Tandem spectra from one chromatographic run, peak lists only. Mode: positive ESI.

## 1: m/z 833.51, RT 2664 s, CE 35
++ 5-20%: 589.46, 689.40, 730.54, 808.69 | +++ 20-50%: 317.43, 466.45, 555.04, 573.47, 577.21, 670.91, 692.19, 702.77, 746.36, 759.37, 805.45, 810.71 | ++++ >50%: 809.61, 815.41

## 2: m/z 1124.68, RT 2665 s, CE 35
+ <5%: 863.53, 864.58, 898.64, 1037.68, 1038.74, 1095.64, 1096.67 | ++ 5-20%: 994.57, 995.72 | +++ 20-50%: 1105.67, 1106.65 | ++++ >50%: 1065.68, 1066.63

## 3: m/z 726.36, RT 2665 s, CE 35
++ 5-20%: 278.31, 479.18, 500.40, 573.80, 596.34, 630.76, 631.71, 632.75, 651.89, 662.30, 668.14 | +++ 20-50%: 595.52, 628.50, 707.38, 708.29 | ++++ >50%: 609.46, 613.38, 627.46

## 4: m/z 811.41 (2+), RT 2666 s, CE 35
++ 5-20%: 666.57, 681.00, 722.71, 727.96, 787.84, 788.49, 793.02, 794.05, 801.71, 1065.47, 1066.50, 1164.54, 1165.63, 1221.60, 1222.62 | +++ 20-50%: 737.47 | ++++ >50%: 680.14, 736.61

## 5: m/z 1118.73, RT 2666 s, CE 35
++ 5-20%: 706.75, 828.40 | +++ 20-50%: 603.38, 647.28, 681.48, 832.46, 851.43, 852.67, 926.74, 1059.74, 1076.07, 1100.53 | ++++ >50%: 768.69, 782.54, 908.39, 910.06, 962.49, 1091.69

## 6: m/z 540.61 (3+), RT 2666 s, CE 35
++ 5-20%: 681.50 | +++ 20-50%: 222.29, 245.43, 263.19, 284.07, 288.40, 312.21, 340.51, 439.10, 442.39, 496.78, 498.33, 512.11, 523.50, 524.13, 664.49 | ++++ >50%: 408.23, 522.56

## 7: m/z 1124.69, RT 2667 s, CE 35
+ <5%: 863.60, 1037.67, 1038.65, 1095.64, 1096.70 | ++ 5-20%: 994.59, 995.64 | +++ 20-50%: 1105.69, 1106.67 | ++++ >50%: 1065.68, 1066.65

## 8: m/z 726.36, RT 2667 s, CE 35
++ 5-20%: 219.10, 288.76, 362.52, 453.59, 472.91, 527.72, 559.68, 585.42, 614.35, 628.02, 631.60, 645.58, 661.56, 692.27 | +++ 20-50%: 371.23, 707.30 | ++++ >50%: 613.41, 627.37

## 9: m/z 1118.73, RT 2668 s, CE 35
++ 5-20%: 541.29, 648.07, 776.18, 894.70, 908.14, 962.03 | +++ 20-50%: 498.09, 749.37, 914.72, 950.10, 1000.54, 1021.97, 1060.90, 1075.82, 1090.05 | ++++ >50%: 1091.80

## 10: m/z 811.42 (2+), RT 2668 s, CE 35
+ <5%: 789.05, 801.79, 994.40, 1066.63, 1222.62 | ++ 5-20%: 666.11, 681.00, 722.71, 727.72, 793.72, 1065.59, 1164.53, 1165.53, 1221.55 | +++ 20-50%: 737.47, 788.16 | ++++ >50%: 680.19, 736.65

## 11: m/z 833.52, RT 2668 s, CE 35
+++ 20-50%: 531.55, 535.56, 553.47, 555.26, 577.20, 716.50, 721.21, 786.64, 787.59, 789.29, 805.16 | ++++ >50%: 317.17, 573.34, 670.68, 809.59, 810.66, 814.45, 815.57

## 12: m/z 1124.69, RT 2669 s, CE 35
+ <5%: 1037.67, 1038.66, 1095.66, 1096.68 | ++ 5-20%: 994.58, 995.64, 1105.70 | +++ 20-50%: 1106.73 | ++++ >50%: 1065.69, 1066.67

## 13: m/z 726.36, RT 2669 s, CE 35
++ 5-20%: 333.46, 515.08, 529.55, 632.48, 636.12, 652.41, 709.11 | +++ 20-50%: 563.38, 584.29, 595.53, 612.88, 614.55 | ++++ >50%: 609.51, 613.54, 627.49, 628.52, 707.19, 708.35

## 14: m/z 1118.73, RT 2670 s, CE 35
++ 5-20%: 662.66, 835.74, 947.58, 966.57 | +++ 20-50%: 511.56, 722.41, 763.74, 833.75, 915.01, 959.40, 1000.60, 1008.71, 1050.61, 1074.63, 1075.62 | ++++ >50%: 841.48, 1091.72

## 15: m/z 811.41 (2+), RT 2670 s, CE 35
+ <5%: 794.06, 801.78, 1066.52, 1222.57 | ++ 5-20%: 665.82, 666.53, 681.00, 722.69, 788.15, 789.06, 793.17, 1065.47, 1164.52, 1165.57, 1221.56 | +++ 20-50%: 680.11, 737.43 | ++++ >50%: 736.58

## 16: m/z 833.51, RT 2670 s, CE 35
++ 5-20%: 533.51, 572.74, 588.25, 589.44, 716.92, 777.56, 802.73 | +++ 20-50%: 573.58, 607.36, 670.36, 691.21, 702.60, 713.77, 747.48, 810.20 | ++++ >50%: 809.25, 814.54, 815.39

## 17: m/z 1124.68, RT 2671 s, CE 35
+ <5%: 899.51, 1037.78, 1038.67, 1062.82, 1095.64, 1096.76 | ++ 5-20%: 994.55, 995.70 | +++ 20-50%: 1105.80, 1106.69 | ++++ >50%: 1065.66, 1066.68

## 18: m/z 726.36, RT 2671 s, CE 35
++ 5-20%: 353.40, 371.28, 421.31, 440.51, 469.30, 497.41, 595.41, 609.39, 614.80, 654.70, 666.74, 698.28, 707.86, 708.65 | +++ 20-50%: 628.48, 631.69 | ++++ >50%: 613.52, 627.40

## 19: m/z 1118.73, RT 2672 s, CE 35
++ 5-20%: 956.38, 978.83, 1091.78 | +++ 20-50%: 486.28, 522.33, 538.24, 616.28, 649.42, 943.32, 962.52, 1031.78, 1101.92 | ++++ >50%: 1008.56, 1075.69, 1090.46

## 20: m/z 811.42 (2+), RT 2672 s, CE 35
++ 5-20%: 308.27, 666.09, 722.62, 728.04, 737.43, 789.07, 793.80, 801.98, 1065.46, 1066.48, 1164.58, 1165.55, 1221.62, 1222.69 | +++ 20-50%: 679.82, 680.55, 788.22 | ++++ >50%: 736.65

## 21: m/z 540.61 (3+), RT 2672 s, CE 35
++ 5-20%: 288.27, 368.44, 463.52, 512.57, 525.71 | +++ 20-50%: 167.16, 327.05, 333.20, 339.32, 391.35, 408.51, 491.31, 513.65, 523.12, 735.31 | ++++ >50%: 522.39, 525.07, 529.39

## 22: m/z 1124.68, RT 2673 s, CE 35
+ <5%: 994.64, 1037.68, 1038.70, 1095.62, 1096.63 | ++ 5-20%: 995.69, 1105.65 | +++ 20-50%: 1106.60 | ++++ >50%: 1065.62, 1066.63

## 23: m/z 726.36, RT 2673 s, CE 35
++ 5-20%: 275.24, 277.27, 333.34, 360.43, 372.58, 443.31, 456.22, 462.44, 535.59, 549.50, 553.59, 609.29, 632.47, 708.40 | +++ 20-50%: 614.66, 707.71 | ++++ >50%: 613.29, 627.37

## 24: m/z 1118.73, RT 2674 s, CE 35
++ 5-20%: 654.66, 747.55, 838.45, 881.46, 890.80, 989.04, 1089.63 | +++ 20-50%: 609.62, 763.55, 877.20, 895.53, 956.44, 1060.57, 1075.09, 1075.83 | ++++ >50%: 1008.74, 1091.62, 1092.97

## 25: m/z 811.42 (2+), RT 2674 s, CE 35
+ <5%: 728.15, 788.94, 801.79, 1066.51, 1166.73, 1222.65 | ++ 5-20%: 666.19, 679.82, 722.72, 737.46, 788.17, 793.65, 1065.54, 1164.60, 1165.63, 1221.62 | +++ 20-50%: 680.50 | ++++ >50%: 736.63

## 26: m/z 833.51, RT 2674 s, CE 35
++ 5-20%: 490.97, 505.44, 551.10, 554.96, 669.85, 671.17, 747.70, 751.27, 758.85, 775.19, 810.56, 811.30, 815.49, 817.80 | +++ 20-50%: 589.61, 745.14 | ++++ >50%: 573.38, 809.78

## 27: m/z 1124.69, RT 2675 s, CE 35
+ <5%: 864.54, 994.74, 1038.71, 1095.64, 1096.67 | ++ 5-20%: 995.64, 1105.68 | +++ 20-50%: 1106.66 | ++++ >50%: 1065.70, 1066.67

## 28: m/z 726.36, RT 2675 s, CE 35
+ <5%: 341.18, 615.37, 680.10 | ++ 5-20%: 319.22, 596.46, 609.24, 614.48, 622.45, 626.04, 628.57, 649.59, 655.25, 689.59, 697.46, 708.54 | +++ 20-50%: 707.38 | ++++ >50%: 613.45, 627.35

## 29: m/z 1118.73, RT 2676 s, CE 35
+ <5%: 693.57, 740.44, 919.88, 960.71 | ++ 5-20%: 877.44, 890.14, 891.81, 948.84, 962.49, 974.83, 994.84, 1034.49, 1089.78, 1090.81 | +++ 20-50%: 849.19, 980.94, 1061.76 | ++++ >50%: 1091.62

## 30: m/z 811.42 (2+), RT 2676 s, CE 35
+ <5%: 1066.59, 1166.49, 1221.57 | ++ 5-20%: 666.16, 680.96, 722.71, 727.90, 788.14, 788.88, 793.61, 802.10, 1065.51, 1164.58, 1165.49, 1222.59 | +++ 20-50%: 680.14, 737.47 | ++++ >50%: 736.65

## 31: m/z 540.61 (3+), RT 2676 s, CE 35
++ 5-20%: 193.01, 195.85, 249.30, 254.41, 329.17, 340.50, 381.15, 395.22, 429.34, 448.75, 456.27, 497.50, 680.10 | +++ 20-50%: 322.36, 327.22, 415.18, 523.08 | ++++ >50%: 736.37

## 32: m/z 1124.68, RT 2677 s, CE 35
+ <5%: 863.44, 864.47, 898.57, 1037.70, 1038.63, 1095.64, 1096.61 | ++ 5-20%: 994.64, 995.61 | +++ 20-50%: 1105.73, 1106.66 | ++++ >50%: 1065.68, 1066.66

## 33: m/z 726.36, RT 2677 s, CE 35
+ <5%: 499.43, 666.52, 712.78 | ++ 5-20%: 334.53, 341.40, 367.51, 596.24, 608.88, 609.58, 614.52, 628.52, 631.42, 632.73, 685.47, 707.71, 708.41 | +++ 20-50%: 627.34 | ++++ >50%: 613.32

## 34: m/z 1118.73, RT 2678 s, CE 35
++ 5-20%: 339.47, 515.20, 638.18, 648.59, 778.10, 799.13, 802.44, 845.45, 847.75, 889.69, 958.31, 962.57, 1075.71, 1100.68, 1101.40 | +++ 20-50%: 979.62, 1047.90 | ++++ >50%: 1091.62

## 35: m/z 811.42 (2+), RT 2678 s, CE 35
++ 5-20%: 680.97, 727.77, 793.03, 793.64, 801.76, 994.46, 1065.44, 1066.40, 1165.56, 1221.63, 1222.58 | +++ 20-50%: 666.11, 722.65, 788.13, 1164.53 | ++++ >50%: 680.07, 736.33, 737.00

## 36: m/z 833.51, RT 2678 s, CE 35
++ 5-20%: 525.32, 674.50, 709.68, 818.49 | +++ 20-50%: 337.56, 561.64, 670.54, 746.48, 747.22, 759.24, 791.67, 797.22, 802.14, 809.34, 811.11 | ++++ >50%: 573.41, 810.08, 815.27

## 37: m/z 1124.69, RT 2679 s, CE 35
+ <5%: 864.62, 1037.64, 1038.71, 1095.57, 1096.64 | ++ 5-20%: 994.58, 995.66, 1105.62 | +++ 20-50%: 1106.61 | ++++ >50%: 1065.63, 1066.61

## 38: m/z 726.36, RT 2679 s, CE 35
++ 5-20%: 318.34, 371.36, 467.13, 477.21, 534.73, 563.23, 597.37, 608.44, 609.41, 631.25, 690.82, 707.19, 708.20 | +++ 20-50%: 595.62, 614.60, 628.61 | ++++ >50%: 613.47, 627.47

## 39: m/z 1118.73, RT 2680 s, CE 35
++ 5-20%: 877.66, 992.81, 1100.25 | +++ 20-50%: 453.18, 722.69, 840.31, 948.66, 1017.82, 1089.52, 1090.62 | ++++ >50%: 695.38, 811.20, 882.81, 944.39, 1008.65

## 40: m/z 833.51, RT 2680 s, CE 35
+++ 20-50%: 317.18, 525.18, 555.54, 670.80, 746.63, 747.64, 751.50, 770.59, 793.54, 797.48, 801.58, 803.25, 815.63, 818.86 | ++++ >50%: 573.17, 746.03, 809.96, 814.69

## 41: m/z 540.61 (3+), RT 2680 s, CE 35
+++ 20-50%: 283.42, 297.40, 298.16, 302.62, 316.46, 381.11, 448.46, 449.16, 472.12, 480.52, 512.22, 735.83 | ++++ >50%: 161.03, 177.34, 327.26, 510.89, 522.38, 523.19

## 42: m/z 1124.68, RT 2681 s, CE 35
+ <5%: 863.52, 864.69, 898.61, 1037.64, 1038.63, 1095.66, 1096.72 | ++ 5-20%: 994.64, 995.62 | +++ 20-50%: 1105.67, 1106.66 | ++++ >50%: 1065.70, 1066.64

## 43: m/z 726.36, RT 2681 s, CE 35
++ 5-20%: 315.39, 349.69, 353.38, 415.28, 516.72, 535.31, 557.73, 594.16, 612.58, 663.39, 705.30, 707.25, 707.92 | +++ 20-50%: 609.47, 614.57, 628.41 | ++++ >50%: 613.51, 627.49

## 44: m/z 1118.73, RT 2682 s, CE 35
++ 5-20%: 679.59 | +++ 20-50%: 633.41, 819.86, 874.57, 876.21, 880.79, 888.72, 920.62, 939.75, 961.66, 985.73, 1008.95, 1013.07 | ++++ >50%: 683.24, 833.88, 877.55, 1091.49, 1100.56

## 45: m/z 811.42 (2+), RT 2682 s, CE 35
+ <5%: 727.63, 1066.53 | ++ 5-20%: 666.25, 680.95, 722.36, 723.04, 737.51, 788.24, 789.04, 793.48, 801.71, 1065.53, 1164.51, 1165.61, 1221.51, 1222.50 | +++ 20-50%: 680.08 | ++++ >50%: 736.63

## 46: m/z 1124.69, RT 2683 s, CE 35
+ <5%: 863.54, 1037.63, 1038.64, 1095.70, 1096.67 | ++ 5-20%: 994.59, 995.67 | +++ 20-50%: 1105.72, 1106.67 | ++++ >50%: 1065.71, 1066.64

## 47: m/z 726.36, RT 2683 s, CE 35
++ 5-20%: 321.35, 408.74, 411.20, 442.91, 470.36, 538.39, 541.20, 557.21, 595.34, 597.47, 641.04, 691.45, 709.39 | +++ 20-50%: 609.41, 628.47, 707.35 | ++++ >50%: 613.38, 627.39

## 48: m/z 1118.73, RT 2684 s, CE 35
++ 5-20%: 485.23, 521.66, 569.76, 610.49, 876.46, 910.25, 914.99, 948.13, 1005.69, 1047.61, 1090.15, 1101.64 | +++ 20-50%: 540.16, 763.88, 833.96, 962.69, 1075.81 | ++++ >50%: 1091.55

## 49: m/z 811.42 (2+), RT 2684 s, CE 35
+ <5%: 792.98, 1222.58 | ++ 5-20%: 665.81, 666.52, 681.09, 722.38, 723.13, 737.51, 788.19, 793.76, 801.69, 1065.56, 1066.50, 1164.50, 1165.55, 1221.52 | +++ 20-50%: 680.15 | ++++ >50%: 736.64

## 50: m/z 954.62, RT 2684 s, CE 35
++ 5-20%: 339.69, 467.36, 476.42, 545.60, 594.97, 631.29, 705.41, 789.39, 807.38, 825.82, 879.18, 908.87 | +++ 20-50%: 613.50, 806.41, 824.47, 825.17, 873.05 | ++++ >50%: 936.17

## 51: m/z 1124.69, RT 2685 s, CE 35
+ <5%: 863.45, 864.66, 1037.68, 1038.67, 1095.64, 1096.64 | ++ 5-20%: 994.60, 995.69 | +++ 20-50%: 1105.66, 1106.65 | ++++ >50%: 1065.65, 1066.65

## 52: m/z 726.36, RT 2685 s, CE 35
+ <5%: 227.33, 369.37, 387.29, 443.49, 560.15, 611.38, 657.88, 679.60 | ++ 5-20%: 486.59, 514.86, 614.37, 662.81, 707.21, 708.78 | +++ 20-50%: 608.31, 609.39, 627.53 | ++++ >50%: 613.45

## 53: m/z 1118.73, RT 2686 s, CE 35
++ 5-20%: 494.91, 593.21, 704.69, 910.53, 1061.48 | +++ 20-50%: 588.47, 622.14, 667.11, 668.30, 740.61, 784.79, 895.44, 962.59, 1074.49, 1090.65 | ++++ >50%: 758.08, 916.85, 1091.55

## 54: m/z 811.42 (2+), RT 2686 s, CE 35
+ <5%: 665.89 | ++ 5-20%: 666.58, 680.96, 722.69, 727.96, 789.18, 793.15, 794.06, 801.65, 1065.46, 1066.52, 1164.61, 1165.62, 1222.58 | +++ 20-50%: 680.16, 737.45, 788.29 | ++++ >50%: 736.69

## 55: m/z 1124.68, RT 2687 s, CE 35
+ <5%: 863.42, 1037.64, 1038.70, 1095.60, 1096.70 | ++ 5-20%: 994.53, 995.69 | +++ 20-50%: 1105.66, 1106.66 | ++++ >50%: 1065.65, 1066.65

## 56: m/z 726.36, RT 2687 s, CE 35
++ 5-20%: 363.33, 462.72, 469.00, 514.96, 538.15, 584.45, 667.09, 685.52, 692.49 | +++ 20-50%: 333.37, 539.29, 596.71, 609.22, 614.50, 628.28, 707.13 | ++++ >50%: 613.34, 627.31

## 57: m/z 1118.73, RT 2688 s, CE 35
++ 5-20%: 584.00, 1000.55 | +++ 20-50%: 486.55, 575.36, 828.58, 907.75, 989.71, 1005.78 | ++++ >50%: 592.56, 645.01, 726.78, 761.51, 803.05, 888.44, 894.85, 914.57, 1090.08, 1091.49

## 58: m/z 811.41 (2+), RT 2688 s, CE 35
+ <5%: 728.55, 794.01, 801.70, 1066.48 | ++ 5-20%: 666.13, 681.03, 722.70, 788.20, 788.97, 793.31, 1065.52, 1164.55, 1165.61, 1221.56, 1222.60 | +++ 20-50%: 737.48 | ++++ >50%: 680.22, 736.64

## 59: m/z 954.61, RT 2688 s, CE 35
++ 5-20%: 357.26, 447.74, 519.60, 595.75, 660.96, 676.62, 695.21, 756.62, 774.86, 789.44, 806.53, 823.98, 877.53, 918.32 | +++ 20-50%: 807.27, 825.24 | ++++ >50%: 613.43, 936.17

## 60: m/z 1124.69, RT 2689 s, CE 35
+ <5%: 863.50, 898.50, 1037.71, 1038.68, 1095.60, 1096.64 | ++ 5-20%: 994.59, 995.63 | +++ 20-50%: 1105.70, 1106.63 | ++++ >50%: 1065.67, 1066.65

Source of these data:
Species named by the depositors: Brassica oleracea var. capitata
Acquired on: LTQ-FT (Thermo Fisher Scientific)
Sample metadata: organism: Brassica oleracea var. capitata; cultivar: YR Seisyun; tissue: leaf; treatment: 0t compost
Title: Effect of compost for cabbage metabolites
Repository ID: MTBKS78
